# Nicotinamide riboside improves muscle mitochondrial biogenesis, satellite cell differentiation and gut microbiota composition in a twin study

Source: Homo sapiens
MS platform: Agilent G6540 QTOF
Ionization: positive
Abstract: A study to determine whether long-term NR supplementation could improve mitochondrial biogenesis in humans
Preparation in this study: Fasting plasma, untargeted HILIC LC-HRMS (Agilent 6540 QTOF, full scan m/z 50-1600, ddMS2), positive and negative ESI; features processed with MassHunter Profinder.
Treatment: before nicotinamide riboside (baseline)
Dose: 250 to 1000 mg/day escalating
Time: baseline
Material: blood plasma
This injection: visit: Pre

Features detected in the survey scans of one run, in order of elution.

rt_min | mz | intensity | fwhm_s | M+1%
10.57 | 251.185 | 1.0e3 | 22 | -
10.57 | 125.070 | 4.5e2 | 12 | -
10.58 | 437.346 | 1.2e3 | 38 | -
10.58 | 225.129 | 7.6e2 | 7 | -
10.58 | 104.071 | 6.1e2 | 6 | -
10.58 | 227.172 | 5.1e2 | 9 | -
10.58 | 141.066 | 4.0e2 | 4 | -
10.59 | 223.115 | 4.9e2 | 5 | -
10.60 | 393.291 | 5.9e2 | 13 | -
10.60 | 226.176 | 4.8e2 | 5 | -
10.61 | 288.289 | 9.1e2 | 12 | -
10.61 | 133.084 | 6.2e2 | 6 | -
10.61 | 196.154 | 5.6e2 | 9 | -
10.62 | 383.399 | 2.3e3 | 73 | -
10.62 | 222.112 | 1.4e3 | 5 | -
10.62 | 178.107 | 5.8e2 | 3 | -
10.62 | 240.150 | 4.0e2 | 11 | -
10.63 | 312.361 | 5.6e2 | 12 | -
10.63 | 428.339 | 5.1e2 | 11 | -
10.63 | 209.102 | 4.5e2 | 14 | -
10.64 | 168.123 | 1.8e3 | 31 | -
10.64 | 212.149 | 1.2e3 | 28 | -
10.64 | 279.159 | 6.6e2 | 7 | -
10.64 | 312.238 | 6.6e2 | 10 | -
10.64 | 143.118 | 5.5e2 | 15 | -
10.64 | 325.200 | 4.6e2 | 7 | -
10.65 | 295.211 | 1.4e3 | 21 | 25
10.65 | 123.085 | 5.7e2 | 16 | -
10.65 | 336.320 | 5.4e2 | 6 | -
10.65 | 182.138 | 4.4e2 | 18 | -
10.66 | 237.170 | 1.5e3 | 20 | -
10.67 | 223.154 | 1.3e3 | 20 | -
10.67 | 196.126 | 8.1e2 | 18 | -
10.67 | 141.066 | 4.4e2 | 6 | -
10.67 | 139.050 | 4.2e2 | 7 | -
10.67 | 177.112 | 4.0e2 | 6 | -
10.68 | 538.539 | 9.8e2 | 6 | -
10.68 | 316.321 | 4.9e2 | 11 | -
10.68 | 284.205 | 4.6e2 | 11 | -
10.68 | 237.232 | 4.4e2 | 10 | -
10.69 | 309.228 | 9.4e2 | 23 | -
10.69 | 707.492 | 7.9e2 | 5 | -
10.69 | 281.196 | 6.8e2 | 16 | -
10.69 | 240.180 | 5.5e2 | 12 | -
10.69 | 675.677 | 4.3e2 | 18 | -
10.70 | 708.509 | 1.8e3 | 5 | 55
10.70 | 89.060 | 6.8e2 | 15 | -
10.70 | 210.135 | 5.7e2 | 5 | -
10.70 | 563.466 | 5.0e2 | 6 | -
10.70 | 780.633 | 4.3e2 | 11 | -
10.70 | 582.589 | 4.0e2 | 5 | -
10.71 | 565.567 | 2.5e3 | 6 | 42
10.71 | 537.535 | 2.2e3 | 6 | -
10.71 | 152.118 | 1.4e3 | 18 | -
10.71 | 209.138 | 8.7e2 | 15 | -
10.71 | 172.955 | 5.4e2 | 6 | -
10.72 | 214.181 | 4.8e2 | 12 | -
10.73 | 109.076 | 1.5e3 | 11 | -
10.73 | 593.597 | 7.8e2 | 5 | -
10.73 | 124.039 | 5.7e2 | 16 | -
10.73 | 112.039 | 5.3e2 | 5 | -
10.73 | 235.000 | 4.5e2 | 4 | -
10.73 | 768.639 | 4.3e2 | 4 | -
10.73 | 162.127 | 4.1e2 | 13 | -
10.74 | 165.111 | 9.8e2 | 18 | -
10.74 | 208.134 | 5.6e2 | 12 | -
10.75 | 251.185 | 9.5e2 | 8 | -
10.75 | 226.180 | 6.5e2 | 10 | -
10.75 | 756.633 | 4.0e2 | 4 | -
10.76 | 295.214 | 8.2e2 | 4 | -
10.76 | 522.597 | 5.3e2 | 5 | -
10.76 | 155.082 | 4.8e2 | 15 | -
10.76 | 211.088 | 4.8e2 | 18 | -
10.77 | 614.486 | 8.3e2 | 6 | -
10.78 | 227.173 | 5.9e2 | 11 | -
10.78 | 684.604 | 4.8e2 | 10 | -
10.78 | 508.543 | 4.2e2 | 5 | -
10.79 | 222.116 | 5.2e2 | 5 | -
10.79 | 812.698 | 4.0e2 | 7 | -
10.80 | 658.509 | 4.3e2 | 14 | -
10.81 | 702.533 | 5.3e2 | 10 | -
10.81 | 104.070 | 4.3e2 | 9 | -
10.82 | 497.428 | 4.3e2 | 6 | -
10.83 | 614.480 | 8.3e2 | 13 | -
10.83 | 701.628 | 4.6e2 | 7 | -
10.84 | 513.416 | 5.4e2 | 9 | -
10.84 | 174.954 | 4.9e2 | 7 | -
10.86 | 700.626 | 9.3e2 | 8 | -
10.86 | 683.603 | 7.8e2 | 6 | -
10.86 | 297.244 | 4.8e2 | 9 | -
10.86 | 820.735 | 4.8e2 | 10 | -
10.86 | 135.056 | 4.6e2 | 5 | -
10.86 | 172.957 | 4.1e2 | 9 | -
10.87 | 333.303 | 5.0e2 | 7 | -
10.89 | 848.771 | 5.7e2 | 7 | 60
10.89 | 822.750 | 5.6e2 | 6 | -
10.89 | 410.347 | 4.5e2 | 10 | -
10.89 | 782.719 | 4.3e2 | 10 | -
10.90 | 256.265 | 4.9e2 | 5 | -
10.91 | 196.125 | 4.6e2 | 10 | -
